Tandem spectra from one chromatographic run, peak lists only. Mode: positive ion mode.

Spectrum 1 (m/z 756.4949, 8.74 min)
756.493 999
754.516 265
754.017 294
734.495 37
733.984 33
733.495 40
337.105 61
203.125 29
200.120 59
87.043 213

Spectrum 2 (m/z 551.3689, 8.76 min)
551.370 999
548.391 37
467.314 46
351.223 35
331.213 53
298.345 48
295.221 34
244.162 49
215.146 84
81.033 46

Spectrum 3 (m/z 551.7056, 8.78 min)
551.704 999
549.415 57
447.291 68
389.251 69
331.218 54
298.355 39
283.285 38
282.277 50
228.810 42
81.029 42

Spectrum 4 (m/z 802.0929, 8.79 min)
447.291 437
302.208 552
273.188 721
244.166 825
233.174 454
215.145 777
186.123 797
175.132 752
157.121 437
117.091 999

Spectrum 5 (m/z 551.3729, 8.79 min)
551.370 999
467.319 43
447.293 37
379.234 38
313.202 37
302.210 49
215.145 74
177.123 45
175.132 54
115.077 43

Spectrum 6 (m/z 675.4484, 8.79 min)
675.449 711
673.470 89
672.966 209
366.144 98
365.136 999
357.279 65
337.107 485
203.137 49
157.120 66
101.099 48

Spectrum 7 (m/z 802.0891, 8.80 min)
800.534 853
447.294 534
302.209 575
273.187 780
244.165 702
215.145 779
186.124 647
175.132 659
117.091 999
99.080 461

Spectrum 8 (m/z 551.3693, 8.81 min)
551.372 999
549.403 53
549.289 37
505.337 41
389.249 41
298.343 45
273.190 39
215.144 92
186.121 68
81.030 39

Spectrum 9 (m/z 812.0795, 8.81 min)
679.460 838
621.421 985
563.376 603
505.332 999
447.293 868
389.250 699
302.210 550
273.186 467
175.132 669
117.091 971

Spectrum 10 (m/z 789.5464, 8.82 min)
787.560 387
787.044 280
786.547 593
291.216 290
258.163 321
233.175 461
175.133 785
117.091 999
115.074 372
87.044 691

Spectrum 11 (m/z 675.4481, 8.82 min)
675.451 507
673.526 67
673.473 203
672.977 94
672.499 38
366.142 171
365.134 999
338.107 122
337.104 448
87.043 38

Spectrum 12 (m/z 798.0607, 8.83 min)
798.061 999
795.575 341
794.520 291
777.536 403
233.174 307
175.131 658
157.120 341
117.091 579
115.075 296
87.044 300

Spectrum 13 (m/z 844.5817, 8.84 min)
844.585 999
842.603 353
842.103 258
841.583 122
841.235 150
685.661 82
684.649 157
366.140 99
365.139 420
282.282 110

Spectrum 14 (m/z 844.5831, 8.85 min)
844.582 999
842.607 91
842.104 73
841.582 84
841.220 68
684.647 48
666.641 54
365.136 86
337.103 66
175.134 72

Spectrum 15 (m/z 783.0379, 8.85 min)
783.037 999
780.562 285
779.524 334
779.480 171
763.010 222
233.175 205
203.126 163
88.048 165
87.043 684
81.031 206

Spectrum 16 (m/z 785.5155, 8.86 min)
785.517 999
783.534 368
783.036 317
762.512 64
258.165 57
229.142 75
200.122 49
175.132 48
101.096 61
87.043 177

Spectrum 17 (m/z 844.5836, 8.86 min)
844.582 999
842.611 136
842.248 38
842.111 127
841.908 37
679.463 41
621.418 36
365.137 56
337.107 40
117.090 46

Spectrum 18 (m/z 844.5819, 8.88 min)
844.584 999
842.608 125
842.105 135
841.588 28
840.888 24
737.505 28
679.460 34
365.134 33
175.137 30
117.090 36

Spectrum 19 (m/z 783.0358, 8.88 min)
783.033 999
781.059 252
780.565 346
763.523 93
763.012 149
762.508 147
258.161 95
203.126 100
87.044 759
81.031 107

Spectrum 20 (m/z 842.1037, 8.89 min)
842.105 999
839.634 177
737.495 155
679.460 155
621.424 192
563.377 223
505.336 177
447.289 211
233.175 195
117.090 325

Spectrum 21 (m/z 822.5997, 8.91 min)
820.574 321
291.216 400
233.174 719
204.153 450
175.132 884
157.121 353
117.091 999
115.074 251
108.086 358
87.045 236

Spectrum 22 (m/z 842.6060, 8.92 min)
842.606 999
737.505 189
679.455 246
621.418 204
563.378 239
505.334 242
447.293 229
273.185 155
175.133 148
117.090 310

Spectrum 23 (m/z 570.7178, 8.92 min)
570.718 999
447.295 54
409.271 41
389.254 45
365.136 44
337.111 37
311.319 42
215.145 41
186.124 39
81.031 50

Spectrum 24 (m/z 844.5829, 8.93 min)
844.584 999
842.607 143
842.106 155
679.458 21
621.418 25
563.377 25
505.336 23
447.295 21
389.250 18
117.090 27

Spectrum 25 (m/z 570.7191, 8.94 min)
570.721 999
567.576 57
563.373 47
505.329 35
429.284 32
389.245 45
283.286 58
267.183 33
117.090 42
108.087 31

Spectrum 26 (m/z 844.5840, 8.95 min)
844.584 999
842.609 146
842.108 142
737.501 19
679.460 21
621.420 18
563.380 21
505.336 17
447.296 16
273.186 18

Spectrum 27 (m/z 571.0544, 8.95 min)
571.054 999
567.575 64
447.295 48
438.287 41
312.323 39
311.316 53
283.281 38
273.190 38
215.144 45
81.032 51

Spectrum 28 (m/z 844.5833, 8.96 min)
844.583 999
842.607 160
842.106 146
795.544 17
737.504 23
679.463 19
621.419 20
505.335 23
447.295 22
117.090 19

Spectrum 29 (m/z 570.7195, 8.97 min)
570.720 999
568.573 31
567.569 63
563.381 33
312.314 56
311.315 66
283.281 76
282.283 38
186.123 48
81.031 31

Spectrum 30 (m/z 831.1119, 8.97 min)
829.559 753
621.419 599
563.376 612
447.295 622
302.209 573
273.188 842
244.166 743
215.146 647
175.133 838
117.091 999

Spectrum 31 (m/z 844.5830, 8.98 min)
844.583 999
842.608 148
842.105 142
737.501 17
679.462 22
621.418 25
563.374 22
505.336 19
447.293 20
117.091 18

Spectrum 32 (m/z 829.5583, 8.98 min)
829.557 999
621.415 483
563.379 645
505.336 444
447.294 475
302.208 453
244.166 472
215.147 456
175.133 635
117.090 763

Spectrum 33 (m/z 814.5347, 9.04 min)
814.537 999
812.559 259
812.060 308
792.039 52
791.529 40
650.647 48
258.164 43
229.141 52
200.121 41
87.044 135

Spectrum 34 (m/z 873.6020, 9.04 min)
873.603 999
871.574 337
871.127 182
870.597 56
594.279 95
593.275 200
592.265 92
534.261 61
533.255 151
459.220 58

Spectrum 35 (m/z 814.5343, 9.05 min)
814.538 999
812.560 296
812.057 247
811.620 39
792.037 51
791.532 37
650.643 56
200.122 46
99.081 35
87.044 148

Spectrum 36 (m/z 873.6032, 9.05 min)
873.602 999
871.624 189
871.575 294
871.134 185
679.452 62
594.286 63
593.275 197
534.262 51
533.256 75
117.092 50

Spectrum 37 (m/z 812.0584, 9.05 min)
812.060 999
810.073 183
809.579 175
792.028 198
791.542 303
650.650 120
632.635 124
266.281 108
115.075 104
87.043 560

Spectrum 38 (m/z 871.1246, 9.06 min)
871.130 699
868.682 165
795.546 197
594.279 540
593.275 999
592.262 235
533.256 539
447.288 175
233.176 159
175.134 184

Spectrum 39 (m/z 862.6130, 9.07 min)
505.342 497
447.293 474
389.250 384
331.229 328
273.189 430
244.170 334
233.174 442
186.123 342
175.132 528
117.090 999

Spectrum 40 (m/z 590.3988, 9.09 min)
590.400 999
588.554 477
588.398 56
587.549 830
380.745 30
310.315 44
273.189 32
247.830 35
186.122 56
117.091 43

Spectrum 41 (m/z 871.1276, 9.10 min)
871.128 999
737.503 194
679.463 295
621.416 199
593.275 470
563.377 208
533.253 250
505.335 188
447.296 178
175.132 174

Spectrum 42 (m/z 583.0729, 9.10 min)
563.374 482
447.295 537
337.103 459
282.282 412
273.187 591
186.123 735
175.133 420
117.091 999
99.079 540
81.030 812

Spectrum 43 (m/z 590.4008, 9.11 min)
590.401 999
588.554 230
587.549 487
447.289 48
313.198 35
310.303 34
186.122 39
117.090 52
99.080 45
81.031 44

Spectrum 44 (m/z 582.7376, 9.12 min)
389.257 492
302.209 431
273.189 542
267.177 454
247.829 662
244.165 539
233.177 524
186.124 723
117.089 533
81.030 999

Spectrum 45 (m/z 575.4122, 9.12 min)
447.292 443
337.104 505
244.168 468
233.171 571
195.803 494
175.132 999
166.125 462
137.106 394
117.091 950
108.084 590

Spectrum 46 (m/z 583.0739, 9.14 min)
447.290 472
380.247 565
273.189 490
267.177 515
247.830 637
244.168 505
215.146 854
186.123 639
117.090 999
81.031 770

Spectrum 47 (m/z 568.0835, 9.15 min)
566.571 422
565.567 877
327.338 253
311.311 200
310.311 999
309.327 217
283.283 221
282.279 975
175.133 306
117.090 370

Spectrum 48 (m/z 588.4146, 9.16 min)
563.364 483
505.341 513
447.293 613
389.252 756
267.177 475
247.831 716
215.146 608
186.125 999
117.090 794
81.030 807

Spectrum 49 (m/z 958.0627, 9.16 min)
875.614 47
875.108 230
874.609 520
874.479 21
874.107 906
873.986 23
873.891 30
873.606 999
873.094 60
872.598 45

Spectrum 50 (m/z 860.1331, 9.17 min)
858.580 999
621.420 447
447.296 441
273.187 635
244.166 691
215.145 512
186.124 463
175.132 692
117.091 759
101.096 457

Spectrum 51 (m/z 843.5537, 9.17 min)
843.558 999
841.902 54
841.581 291
841.248 46
841.079 320
821.050 83
820.552 61
117.089 53
99.080 53
87.043 205

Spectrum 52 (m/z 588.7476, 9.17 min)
563.376 829
505.336 999
447.291 647
429.281 492
389.255 569
306.212 507
273.192 813
267.177 751
247.833 488
99.080 476

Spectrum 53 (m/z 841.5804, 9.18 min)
841.582 999
839.599 193
839.103 109
838.598 171
821.551 119
821.057 133
820.553 152
337.105 187
117.090 137
87.045 466

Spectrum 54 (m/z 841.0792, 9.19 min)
841.077 999
839.101 167
838.597 227
837.569 132
821.554 106
821.056 291
820.556 426
200.123 127
117.090 134
87.043 648

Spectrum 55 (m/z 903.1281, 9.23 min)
903.122 999
901.610 207
901.556 94
901.162 97
900.661 152
900.643 160
900.149 165
623.245 64
117.090 60
87.044 62

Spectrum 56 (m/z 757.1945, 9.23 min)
496.329 616
438.288 661
409.268 629
267.181 578
247.831 507
175.135 766
157.122 999
117.090 757
99.081 517
87.043 868

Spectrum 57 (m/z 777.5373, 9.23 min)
777.539 999
775.565 198
775.058 93
773.573 111
553.390 79
337.111 92
215.150 134
157.121 99
117.090 107
87.043 204

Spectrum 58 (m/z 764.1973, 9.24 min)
764.191 999
762.525 264
679.461 109
505.340 58
389.257 68
364.248 58
233.175 72
157.122 139
117.090 122
81.031 83

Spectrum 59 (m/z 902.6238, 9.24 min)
902.625 999
900.653 192
900.156 131
899.677 66
815.039 37
795.548 36
737.502 34
621.432 39
331.212 38
175.133 51

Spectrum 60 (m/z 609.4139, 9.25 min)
609.413 999
607.337 65
505.340 86
496.333 65
331.215 90
186.124 99
117.088 70
101.076 75
87.045 78
81.030 92

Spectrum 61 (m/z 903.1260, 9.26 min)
903.128 999
901.617 162
901.151 120
900.651 208
900.149 173
899.684 27
679.460 36
621.420 26
505.334 31
389.251 25

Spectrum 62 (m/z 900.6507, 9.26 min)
900.652 999
899.143 194
898.176 168
738.507 155
737.508 188
680.474 184
563.388 156
505.331 230
447.287 148
175.133 221

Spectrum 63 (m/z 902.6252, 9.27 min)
902.626 999
900.650 234
900.149 227
899.145 24
853.583 23
795.547 26
737.505 23
621.419 28
505.335 41
117.091 26

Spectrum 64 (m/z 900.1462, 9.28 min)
900.149 999
795.548 217
737.504 171
679.459 149
621.425 229
563.378 184
505.330 174
447.288 185
233.175 143
175.133 215

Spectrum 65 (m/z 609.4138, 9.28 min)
609.413 999
505.342 44
447.295 50
438.296 49
389.247 73
267.179 139
247.828 74
186.131 49
175.132 75
117.087 66

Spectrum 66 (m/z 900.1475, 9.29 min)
900.151 999
897.668 211
737.504 138
679.455 164
621.417 215
563.377 169
505.335 176
447.296 201
389.245 146
117.090 227

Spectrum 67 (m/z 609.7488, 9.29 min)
609.749 999
505.329 32
389.250 37
305.872 36
273.186 45
267.182 43
247.832 78
186.123 47
175.132 51
117.091 32

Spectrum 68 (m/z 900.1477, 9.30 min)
900.149 999
898.170 110
795.542 98
737.506 128
679.459 143
621.417 113
563.377 110
505.331 140
175.133 131
117.092 119

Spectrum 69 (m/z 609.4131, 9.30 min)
609.416 999
563.377 47
505.332 40
447.293 71
438.291 43
306.205 45
247.832 36
186.125 42
117.091 45
81.031 43

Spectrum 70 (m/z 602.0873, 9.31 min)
505.333 844
447.295 965
389.250 637
302.210 484
247.829 752
233.175 682
215.147 481
175.132 615
117.090 999
81.032 786

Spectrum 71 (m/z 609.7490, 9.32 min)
609.749 999
563.368 29
505.333 26
447.295 31
267.177 53
247.831 46
215.144 40
186.125 52
117.092 31
81.031 44

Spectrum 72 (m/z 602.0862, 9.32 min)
505.336 462
496.334 521
447.299 999
438.289 436
409.271 530
247.828 639
233.175 563
186.125 497
117.090 909
81.031 955

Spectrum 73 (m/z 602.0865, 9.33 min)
447.292 568
273.182 377
267.176 402
247.829 999
233.176 409
215.145 432
186.124 619
117.091 605
99.079 496
81.031 555

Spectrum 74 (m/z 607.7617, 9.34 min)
447.291 629
380.245 456
273.192 627
267.176 528
247.830 999
215.145 442
186.124 512
117.091 697
99.080 652
81.031 474

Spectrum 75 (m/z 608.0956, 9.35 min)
505.334 999
447.293 771
438.296 563
389.251 828
267.175 726
248.164 517
244.168 628
215.144 524
117.091 721
81.032 535

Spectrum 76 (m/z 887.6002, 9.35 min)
887.602 999
795.545 494
679.463 618
621.421 542
563.379 546
505.336 453
302.208 470
244.166 510
175.134 523
117.091 812

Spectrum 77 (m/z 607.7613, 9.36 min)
563.379 840
505.337 827
447.299 858
389.249 478
313.202 581
273.187 599
267.179 666
215.144 704
117.090 999
81.032 577

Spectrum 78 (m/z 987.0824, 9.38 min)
982.589 23
904.635 61
904.134 180
903.632 425
903.129 999
902.626 829
902.436 22
902.103 31
901.634 38

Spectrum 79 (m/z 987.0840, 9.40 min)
904.625 88
904.127 210
903.632 665
903.549 31
903.126 999
902.996 25
902.627 878
902.093 25
901.612 50

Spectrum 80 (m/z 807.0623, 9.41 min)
807.056 999
805.536 422
804.568 144
803.636 112
803.597 114
803.553 114
233.173 101
229.138 116
117.089 142
87.043 129

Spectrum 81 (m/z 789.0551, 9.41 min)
789.066 400
787.534 312
787.041 461
786.521 999
786.019 580
785.515 856
769.031 214
445.230 495
157.119 238
117.092 266

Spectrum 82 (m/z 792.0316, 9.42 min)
792.040 999
789.555 333
789.047 247
788.576 102
227.198 123
177.119 107
157.122 287
117.092 123
99.082 143
87.045 162

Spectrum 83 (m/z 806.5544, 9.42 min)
806.555 999
804.587 282
804.531 103
804.079 143
803.610 114
803.186 87
802.604 191
353.235 84
215.146 82
117.089 109

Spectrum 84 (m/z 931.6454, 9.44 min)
931.639 999
929.669 279
929.165 117
880.964 62
880.627 62
853.584 65
737.501 108
175.132 59
115.075 80
87.045 67

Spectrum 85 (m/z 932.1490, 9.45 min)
932.146 999
930.640 217
930.177 86
929.673 169
929.166 160
928.658 39
880.952 47
853.587 60
737.517 81
679.462 40

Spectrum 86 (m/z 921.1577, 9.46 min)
917.127 729
789.982 579
737.507 457
677.978 584
447.296 489
389.250 505
175.131 439
157.121 452
117.090 999
115.075 383

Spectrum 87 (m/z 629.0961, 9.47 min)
629.094 999
563.378 40
447.285 60
389.250 59
380.250 38
267.178 41
244.168 40
233.174 53
117.091 71
81.029 39

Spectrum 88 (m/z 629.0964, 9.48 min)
629.094 999
438.298 34
380.249 50
273.184 30
215.147 61
186.124 38
175.132 31
117.091 63
99.082 48
81.030 38

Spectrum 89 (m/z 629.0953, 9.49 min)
629.096 999
447.293 33
305.874 37
267.175 44
247.833 38
244.166 40
186.123 37
175.133 39
117.091 33
81.030 31

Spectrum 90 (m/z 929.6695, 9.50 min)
929.670 999
853.585 201
795.548 278
737.502 368
679.457 240
621.419 320
563.375 282
505.334 257
447.292 291
117.091 214

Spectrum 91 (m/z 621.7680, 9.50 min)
619.369 999
619.081 529
618.745 514
467.310 483
447.291 706
409.268 544
267.176 563
233.174 491
215.147 512
117.090 774

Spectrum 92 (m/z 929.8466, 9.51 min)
929.847 999
911.802 148
795.701 211
737.651 240
679.591 213
621.537 260
563.484 224
505.433 232
447.378 158
117.114 171

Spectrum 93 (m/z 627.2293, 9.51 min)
621.538 390
563.482 467
447.377 395
389.324 540
305.930 427
267.229 673
233.218 344
157.151 369
117.112 999
99.099 453

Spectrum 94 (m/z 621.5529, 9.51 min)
619.543 748
619.486 722
409.344 795
389.328 633
267.227 659
247.877 999
186.158 863
175.166 830
117.113 886
99.097 638

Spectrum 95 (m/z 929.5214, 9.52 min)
929.521 999
927.544 81
795.848 139
737.783 118
679.716 161
621.659 126
563.588 129
505.530 130
447.467 92
389.400 98

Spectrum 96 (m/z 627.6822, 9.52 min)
621.653 945
563.589 737
505.527 973
447.459 999
438.462 641
267.281 770
247.925 870
244.263 676
215.226 613
117.134 934

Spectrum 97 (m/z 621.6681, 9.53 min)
619.647 780
619.603 976
619.318 831
618.979 691
447.464 999
409.426 713
389.399 986
247.922 782
175.200 890
117.135 948

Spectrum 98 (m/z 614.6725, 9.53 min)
611.617 399
505.529 355
447.462 389
233.266 364
175.199 735
157.181 321
137.158 563
117.136 999
108.127 678
99.117 470

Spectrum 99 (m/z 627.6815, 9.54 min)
621.661 656
563.591 610
505.528 770
447.465 656
438.456 753
409.422 633
389.396 797
273.288 698
175.199 626
117.135 999

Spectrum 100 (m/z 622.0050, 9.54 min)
619.648 717
619.605 679
505.525 627
447.462 999
389.400 616
380.390 569
267.279 622
247.924 595
186.195 589
117.135 946

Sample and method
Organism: Homo sapiens
Acquired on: maXis
Study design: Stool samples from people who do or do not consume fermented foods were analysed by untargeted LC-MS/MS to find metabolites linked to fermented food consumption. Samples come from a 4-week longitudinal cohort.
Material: feces
Project: Danone fermentation study
Accession: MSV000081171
